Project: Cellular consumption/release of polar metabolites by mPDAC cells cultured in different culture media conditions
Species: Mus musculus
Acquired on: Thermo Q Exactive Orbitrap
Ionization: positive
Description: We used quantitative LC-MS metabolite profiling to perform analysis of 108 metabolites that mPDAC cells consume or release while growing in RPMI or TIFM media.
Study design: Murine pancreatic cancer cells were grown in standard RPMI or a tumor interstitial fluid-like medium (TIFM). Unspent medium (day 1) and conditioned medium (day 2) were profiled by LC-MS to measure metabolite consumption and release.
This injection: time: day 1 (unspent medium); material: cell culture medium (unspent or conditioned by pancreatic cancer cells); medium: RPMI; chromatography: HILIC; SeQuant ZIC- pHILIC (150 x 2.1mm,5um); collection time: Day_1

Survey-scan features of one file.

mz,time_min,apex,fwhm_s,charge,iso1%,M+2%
153.092,10.51,2.7e5,19,-,-,-
159.559,10.51,2.3e5,9,-,-,-
153.051,10.51,2.0e5,12,-,-,-
153.104,10.51,1.8e5,14,-,-,-
138.114,10.51,1.6e5,12,-,-,-
553.969,10.51,1.6e5,8,-,-,-
335.157,10.51,1.5e5,11,-,-,-
134.081,10.51,1.4e5,21,-,-,-
129.055,10.51,1.2e5,13,-,-,-
74.852,10.51,9.4e4,18,-,-,-
130.465,10.51,9.3e4,9,-,-,-
506.438,10.51,8.7e4,13,-,-,-
250.891,10.51,7.8e4,6,-,-,-
153.068,10.53,3.6e5,18,-,-,-
242.136,10.53,3.5e5,19,-,-,-
153.101,10.53,1.9e5,13,-,-,-
356.075,10.53,1.8e5,7,-,-,-
257.163,10.53,1.7e5,15,-,-,-
202.071,10.53,1.6e5,12,-,-,-
668.239,10.53,1.5e5,8,-,-,-
285.120,10.53,1.4e5,18,-,-,-
230.140,10.53,1.3e5,152,-,-,-
255.187,10.53,1.2e5,8,-,-,-
159.505,10.53,1.0e5,21,-,-,-
242.159,10.53,9.6e4,18,-,-,-
244.119,10.53,8.0e4,44,-,-,-
319.162,10.55,5.0e5,14,-,-,-
147.084,10.55,1.9e5,12,-,-,-
121.088,10.55,1.8e5,21,-,-,-
170.118,10.55,1.0e5,10,-,-,-
433.242,10.55,9.6e4,30,-,-,-
297.218,10.55,7.9e4,25,-,-,-
182.082,10.55,7.1e4,8,-,-,-
84.064,10.55,7.1e4,14,-,-,-
138.053,10.57,2.4e5,8,-,-,-
260.075,10.57,1.2e5,19,-,-,-
350.414,10.57,1.1e5,13,-,-,-
158.101,10.57,1.1e5,21,-,-,-
170.129,10.57,8.8e4,29,-,-,-
130.098,10.57,6.1e4,8,-,-,-
341.055,10.59,2.8e5,15,-,-,-
290.137,10.59,2.7e5,13,-,-,-
191.111,10.59,2.3e5,69,-,-,-
337.042,10.59,2.1e5,12,-,-,-
167.093,10.59,2.1e5,12,-,-,-
161.075,10.59,1.7e5,11,-,-,-
151.090,10.59,1.6e5,13,-,-,-
254.114,10.59,1.5e5,63,-,-,-
346.101,10.59,1.3e5,13,-,-,-
89.079,10.59,1.0e5,35,-,-,-
217.119,10.59,9.9e4,24,-,-,-
147.095,10.59,9.1e4,7,-,-,-
161.111,10.59,9.0e4,17,-,-,-
306.132,10.59,8.9e4,15,-,-,-
159.502,10.59,8.4e4,23,-,-,-
296.213,10.61,5.0e5,15,-,-,-
120.048,10.61,4.2e5,7,-,-,-
438.071,10.61,3.3e5,12,-,-,-
102.128,10.61,9.0e4,30,-,-,-
213.124,10.61,9.0e4,44,-,-,-
460.053,10.61,8.2e4,12,-,-,-
131.082,10.61,7.9e4,27,-,-,-
147.062,10.61,7.5e4,13,-,-,-
136.097,10.61,6.7e4,30,-,-,-
309.043,10.61,6.4e4,7,-,-,-
91.050,10.63,6.3e5,11,-,-,-
88.040,10.63,2.0e5,11,-,-,-
139.056,10.63,1.3e5,11,-,-,-
223.049,10.63,1.2e5,12,-,-,-
319.074,10.63,1.0e5,7,-,-,-
250.093,10.63,8.5e4,21,-,-,-
212.128,10.63,6.6e4,7,-,-,-
168.123,10.63,5.6e4,10,-,-,-
179.085,10.65,4.6e5,11,-,-,-
140.063,10.65,3.2e5,11,-,-,-
160.041,10.65,2.0e5,11,-,-,-
116.035,10.65,1.7e5,11,-,-,-
159.564,10.65,1.6e5,10,-,-,-
157.061,10.65,8.5e4,14,-,-,-
169.098,10.65,7.7e4,19,-,-,-
248.135,10.65,7.4e4,8,-,-,-
131.091,10.65,5.5e4,30,-,-,-
120.048,10.67,4.4e5,5,-,-,-
178.009,10.67,3.6e5,15,-,-,-
76.031,10.67,2.4e5,12,-,-,-
138.064,10.67,2.3e5,11,-,-,-
175.072,10.67,1.5e5,12,-,-,-
115.088,10.67,1.2e5,12,-,-,-
280.135,10.67,1.1e5,14,-,-,-
149.024,10.67,9.1e4,10,-,-,-
151.063,10.67,8.0e4,12,-,-,-
215.095,10.67,8.0e4,11,-,-,-
313.057,10.67,7.6e4,7,-,-,-
335.039,10.67,7.3e4,10,-,-,-
216.036,10.69,1.3e5,13,-,-,-
138.067,10.69,1.2e5,14,-,-,-
152.102,10.69,9.2e4,19,-,-,-
363.037,10.69,8.7e4,11,-,-,-
174.113,10.69,7.3e4,36,-,-,-
188.129,10.69,7.3e4,8,-,-,-
189.124,10.69,6.9e4,37,-,-,-
139.064,10.69,6.0e4,7,-,-,-
139.051,10.71,8.2e4,128,-,-,-
199.991,10.71,5.8e4,11,-,-,-
202.108,10.71,5.4e4,11,-,-,-
287.217,10.71,4.8e4,13,-,-,-
212.112,10.71,4.6e4,13,-,-,-
325.171,10.73,2.3e5,11,-,-,-
147.085,10.73,1.6e5,12,-,-,-
258.139,10.73,9.9e4,16,-,-,-
158.093,10.73,8.3e4,34,-,-,-
198.053,10.73,6.6e4,8,-,-,-
424.001,10.73,6.2e4,32,-,-,-
204.124,10.73,5.6e4,30,-,-,-
204.005,10.75,1.5e5,18,-,-,-
274.093,10.75,1.0e5,14,-,-,-
277.151,10.75,4.2e4,7,-,-,-
321.151,10.77,4.5e5,16,-,-,-
332.096,10.77,1.4e5,12,-,-,-
113.175,10.77,9.4e4,14,-,-,-
317.167,10.77,7.9e4,11,-,-,-
669.111,10.77,6.8e4,13,-,-,-
416.216,10.77,6.3e4,25,-,-,-
309.115,10.77,6.2e4,10,-,-,-
440.386,10.77,5.4e4,10,-,-,-
388.255,10.77,5.2e4,8,-,-,-
283.153,10.79,3.7e5,11,-,-,-
113.159,10.79,2.4e5,7,-,-,-
213.090,10.79,2.2e5,10,-,-,-
191.141,10.79,7.9e4,19,-,-,-
96.096,10.79,6.6e4,11,-,-,-
159.623,10.79,5.7e4,13,-,-,-
276.120,10.81,3.5e5,11,-,-,-
642.173,10.81,2.3e5,12,-,-,-
625.146,10.81,1.4e5,13,-,-,-
424.123,10.81,1.1e5,7,-,-,-
180.045,10.81,1.1e5,25,-,-,-
318.130,10.81,9.7e4,13,-,-,-
553.962,10.81,9.0e4,7,-,-,-
262.125,10.81,8.8e4,19,-,-,-
335.109,10.81,7.9e4,8,-,-,-
289.140,10.81,7.5e4,26,-,-,-
313.200,10.81,6.8e4,11,-,-,-
210.088,10.81,6.8e4,32,-,-,-
100.087,10.81,6.1e4,23,-,-,-
647.459,10.81,5.5e4,8,-,-,-
107.608,10.81,4.9e4,14,-,-,-
106.972,10.81,4.7e4,18,-,-,-
299.135,10.81,4.5e4,11,-,-,-
172.110,10.81,4.0e4,13,-,-,-
285.169,10.83,5.6e5,12,-,-,-
178.092,10.83,2.7e5,16,-,-,-
139.018,10.83,2.2e5,53,-,-,-
182.085,10.83,2.1e5,16,-,-,-
237.137,10.83,1.3e5,17,-,-,-
123.041,10.83,1.2e5,37,-,-,-
141.079,10.83,9.9e4,19,-,-,-
336.327,10.83,8.4e4,31,-,-,-
254.144,10.83,7.2e4,7,-,-,-
92.071,10.83,7.1e4,24,-,-,-
180.102,10.83,7.1e4,6,-,-,-
131.163,10.83,6.1e4,30,-,-,-
303.140,10.83,6.0e4,11,-,-,-
261.095,10.83,5.1e4,12,-,-,-
277.096,10.83,4.2e4,10,-,-,-
109.124,10.85,5.4e5,18,-,-,-
105.074,10.85,4.1e5,43,-,-,-
112.157,10.85,3.0e5,18,-,-,-
105.104,10.85,2.2e5,18,-,-,-
647.128,10.85,1.1e5,16,-,-,-
157.171,10.85,7.0e4,19,-,-,-
122.081,10.85,6.7e4,29,-,-,-
142.123,10.85,5.6e4,8,-,-,-
114.161,10.87,1.2e5,20,-,-,-
638.248,10.87,1.0e5,6,-,-,-
212.129,10.87,9.1e4,17,-,-,-
79.990,10.87,8.2e4,22,-,-,-
662.507,10.87,7.1e4,17,-,-,-
340.349,10.87,6.5e4,18,-,-,-
326.197,10.87,6.2e4,26,-,-,-
183.113,10.87,6.0e4,18,-,-,-
98.838,10.87,4.8e4,13,-,-,-
224.329,10.87,4.8e4,10,-,-,-
383.218,10.87,4.7e4,14,-,-,-
74.231,10.87,4.6e4,14,-,-,-
128.954,10.89,3.5e5,20,-,-,-
266.110,10.89,9.5e4,8,-,-,-
244.130,10.89,7.7e4,20,-,-,-
256.175,10.89,6.2e4,16,-,-,-
399.892,10.89,6.0e4,16,-,-,-
97.992,10.89,4.7e4,23,-,-,-
203.053,10.91,1.0e5,25,-,-,-
275.174,10.91,1.0e5,16,-,-,-
305.146,10.91,9.4e4,14,-,-,-
115.168,10.91,8.0e4,13,-,-,-
84.064,10.91,6.9e4,14,-,-,-
482.406,10.91,6.6e4,29,-,-,-
526.433,10.91,5.4e4,17,-,-,-
342.203,10.91,5.2e4,17,-,-,-
261.122,10.93,4.3e5,24,-,-,-
189.135,10.93,2.1e5,20,-,-,-
351.152,10.93,1.9e5,20,-,-,-
104.112,10.93,1.9e5,18,-,-,-
400.888,10.93,1.4e5,20,-,-,-
104.099,10.93,1.1e5,24,-,-,-
90.055,10.93,1.0e5,18,-,-,-
89.071,10.93,7.7e4,28,-,-,-
239.149,10.93,7.3e4,26,-,-,-
438.380,10.93,7.1e4,23,-,-,-
104.079,10.93,6.7e4,22,-,-,-
138.055,10.93,6.4e4,12,-,-,-
145.052,10.93,6.3e4,7,-,-,-
186.107,10.93,6.1e4,12,-,-,-
228.135,10.93,5.7e4,26,-,-,-
244.080,10.93,5.6e4,14,-,-,-
300.156,10.93,4.6e4,17,-,-,-
144.928,10.93,4.3e4,16,-,-,-
586.855,10.93,4.1e4,12,-,-,-
286.153,10.95,4.3e5,18,-,-,-
263.136,10.95,2.5e5,14,-,-,-
147.085,10.95,1.1e5,11,-,-,-
360.324,10.95,7.5e4,18,-,-,-
113.176,10.95,7.1e4,12,-,-,-
193.095,10.95,6.1e4,16,-,-,-
142.098,10.95,5.1e4,19,-,-,-
93.065,10.95,4.8e4,16,-,-,-
94.053,10.95,4.3e4,20,-,-,-
365.106,10.97,2.5e5,24,1,24,-
175.119,10.97,1.7e5,20,-,-,-
360.151,10.97,1.2e5,19,-,-,-
283.123,10.97,1.1e5,23,-,-,-
160.181,10.97,8.2e4,16,-,-,-
161.097,10.97,7.5e4,58,-,-,-
184.109,10.97,6.8e4,36,-,-,-
680.480,10.97,5.7e4,10,-,-,-
136.062,10.97,5.6e4,28,-,-,-
156.069,10.97,5.4e4,8,-,-,-
168.946,10.97,5.3e4,17,-,-,-
119.082,10.97,5.2e4,7,-,-,-
300.108,10.99,1.6e5,13,-,-,-
209.178,10.99,5.9e4,23,-,-,-
195.155,10.99,5.9e4,20,-,-,-
405.200,10.99,5.7e4,17,-,-,-
158.118,10.99,5.0e4,19,-,-,-
235.081,10.99,4.8e4,8,-,-,-
344.245,10.99,4.6e4,7,-,-,-
234.186,10.99,4.2e4,50,-,-,-
250.179,10.99,4.1e4,6,-,-,-
377.147,11.01,2.4e5,22,-,-,-
332.134,11.01,1.2e5,12,-,-,-
322.911,11.01,8.2e4,22,-,-,-
282.170,11.01,6.0e4,8,-,-,-
310.152,11.03,4.4e5,13,-,-,-
240.129,11.03,2.3e5,14,-,-,-
271.028,11.03,2.3e5,10,-,-,-
278.988,11.03,1.6e5,10,-,-,-
266.110,11.03,1.2e5,5,-,-,-
324.219,11.03,1.0e5,12,-,-,-
335.082,11.03,5.9e4,8,-,-,-
307.162,11.03,5.3e4,11,-,-,-
154.123,11.03,5.1e4,22,-,-,-
168.077,11.03,5.0e4,16,-,-,-
212.161,11.03,4.7e4,5,-,-,-
284.996,11.05,4.3e5,11,-,-,-
339.346,11.05,3.3e5,270,-,-,-
306.978,11.05,2.2e5,11,-,-,-
318.199,11.05,1.2e5,18,-,-,-
140.082,11.05,9.8e4,25,-,-,-
306.188,11.05,7.7e4,7,-,-,-
316.189,11.05,7.3e4,25,-,-,-
264.160,11.05,4.9e4,156,-,-,-
315.159,11.05,4.7e4,14,-,-,-
141.066,11.05,4.7e4,12,-,-,-
226.119,11.05,4.6e4,10,-,-,-
85.051,11.05,4.1e4,8,-,-,-
271.182,11.07,2.1e5,10,-,-,-
314.215,11.07,1.8e5,14,-,-,-
372.191,11.07,1.1e5,23,-,-,-
271.190,11.07,9.2e4,10,-,-,-
375.123,11.07,4.6e4,12,-,-,-
286.209,11.07,4.6e4,8,-,-,-
240.168,11.09,2.9e5,8,-,-,-
232.141,11.09,2.5e5,7,-,-,-
302.148,11.09,9.5e4,11,-,-,-
299.196,11.09,9.2e4,7,-,-,-
318.080,11.09,6.8e4,8,-,-,-
242.030,11.09,6.6e4,11,-,-,-
169.098,11.09,6.4e4,27,-,-,-
206.103,11.09,4.6e4,19,-,-,-
260.042,11.09,4.5e4,6,-,-,-
194.129,11.09,4.3e4,16,-,-,-
249.046,11.11,6.1e5,11,1,15,10
288.177,11.11,5.3e5,12,-,-,-
163.098,11.11,1.1e5,27,-,-,-
122.027,11.11,7.9e4,28,-,-,-
210.113,11.11,7.6e4,4,-,-,-
104.067,11.11,7.3e4,16,-,-,-
243.036,11.11,5.5e4,13,-,-,-
349.213,11.11,5.4e4,10,-,-,-
277.152,11.11,5.4e4,7,-,-,-
553.953,11.11,4.9e4,7,-,-,-
143.040,11.11,4.4e4,7,-,-,-
188.958,11.11,4.2e4,32,-,-,-
156.102,11.11,4.1e4,29,-,-,-
243.120,11.13,3.2e5,6,-,-,-
136.043,11.13,2.7e5,40,-,-,-
271.134,11.13,1.6e5,13,-,-,-
212.106,11.13,1.1e5,15,-,-,-
164.930,11.13,8.6e4,6,-,-,-
220.926,11.13,7.8e4,5,-,-,-
250.093,11.13,5.6e4,12,-,-,-
146.044,11.13,5.2e4,14,-,-,-
235.093,11.13,5.1e4,6,-,-,-
382.973,11.13,4.8e4,6,-,-,-
74.024,11.13,4.5e4,8,-,-,-
120.012,11.13,4.4e4,8,-,-,-
211.108,11.13,4.4e4,32,-,-,-
139.098,11.15,2.2e5,46,-,-,-
306.132,11.15,2.0e5,7,-,-,-
403.085,11.15,1.6e5,13,-,-,-
262.908,11.15,1.3e5,6,-,-,-
260.077,11.15,1.1e5,6,-,-,-
238.060,11.15,8.1e4,12,-,-,-
311.117,11.15,6.2e4,5,-,-,-
137.055,11.15,4.8e4,5,-,-,-
166.087,11.15,4.5e4,42,-,-,-
189.149,11.17,4.8e4,42,-,-,-
140.119,11.17,4.3e4,38,-,-,-
144.102,11.19,4.2e4,16,-,-,-
212.085,11.21,6.4e4,10,-,-,-
188.092,11.21,4.7e4,41,-,-,-
676.752,11.23,7.7e4,17,-,-,-
634.797,11.25,5.3e4,12,-,-,-
400.901,11.27,5.1e4,13,-,-,-
654.771,11.27,4.9e4,13,-,-,-
540.835,11.27,4.6e4,17,-,-,-
534.858,11.27,4.5e4,19,-,-,-
578.776,11.27,4.4e4,15,-,-,-
438.843,11.29,3.3e5,13,-,-,-
433.888,11.29,2.7e5,11,-,-,-
336.895,11.29,2.6e5,15,-,-,-
531.865,11.29,1.2e5,13,-,-,-
629.841,11.29,1.1e5,11,-,-,-
414.898,11.29,6.0e4,12,-,-,-
671.798,11.29,5.7e4,10,-,-,-
176.962,11.29,4.4e4,18,-,-,-
416.861,11.31,3.1e5,11,-,-,-
358.877,11.31,2.1e5,21,-,-,-
353.921,11.31,1.8e5,17,-,-,-
414.885,11.31,6.9e4,16,-,-,-
573.821,11.31,5.5e4,15,-,-,-
732.773,11.31,4.9e4,15,-,-,-
256.929,11.31,4.7e4,17,-,-,-
460.825,11.33,7.9e4,15,-,-,-
536.821,11.33,7.4e4,13,-,-,-
168.124,11.33,6.5e4,45,-,-,-
229.096,11.33,4.0e4,9,-,-,-
557.861,11.37,5.4e4,16,-,-,-
399.904,11.37,4.4e4,13,-,-,-
252.081,11.39,9.9e4,13,-,-,-
232.095,11.39,4.2e4,11,-,-,-
218.125,11.41,3.8e5,12,-,-,-
213.088,11.41,7.6e4,27,-,-,-
436.880,11.41,6.9e4,24,-,-,-
237.088,11.43,1.4e5,22,-,-,-
380.859,11.43,1.2e5,25,-,-,-
338.903,11.43,9.6e4,27,-,-,-
518.038,11.43,4.8e4,17,-,-,-
418.844,11.43,4.6e4,18,-,-,-
622.783,11.43,4.1e4,19,-,-,-
278.911,11.45,6.1e4,24,-,-,-
460.868,11.45,4.6e4,22,-,-,-
471.220,11.47,1.9e5,21,-,-,-
478.836,11.47,1.2e5,30,-,-,-
198.098,11.49,1.3e5,13,-,-,-
212.087,11.51,6.7e4,8,-,-,-
318.125,11.51,4.2e4,16,-,-,-
247.141,11.53,3.3e5,17,1,12,-
203.053,11.53,2.8e5,13,-,-,-
226.108,11.53,4.8e4,33,-,-,-
244.080,11.55,3.4e5,13,1,12,-
360.884,11.55,5.6e4,18,-,-,-
500.818,11.55,5.2e4,8,-,-,-
564.799,11.57,4.5e4,10,-,-,-
272.126,11.59,2.6e5,12,-,-,-
293.146,11.59,1.5e5,12,-,-,-
246.134,11.59,6.3e4,28,-,-,-
284.198,11.59,5.0e4,7,-,-,-
240.926,11.61,1.6e5,47,-,-,-
255.131,11.61,7.9e4,10,-,-,-
247.104,11.61,7.4e4,13,-,-,-
458.862,11.61,7.1e4,16,-,-,-
256.082,11.61,6.1e4,13,-,-,-
315.159,11.61,6.0e4,10,-,-,-
257.107,11.61,5.1e4,7,-,-,-
398.869,11.61,4.4e4,12,-,-,-
337.106,11.63,1.3e5,16,-,-,-
257.162,11.63,9.0e4,22,-,-,-
213.094,11.63,5.9e4,30,-,-,-
382.884,11.63,4.9e4,12,-,-,-
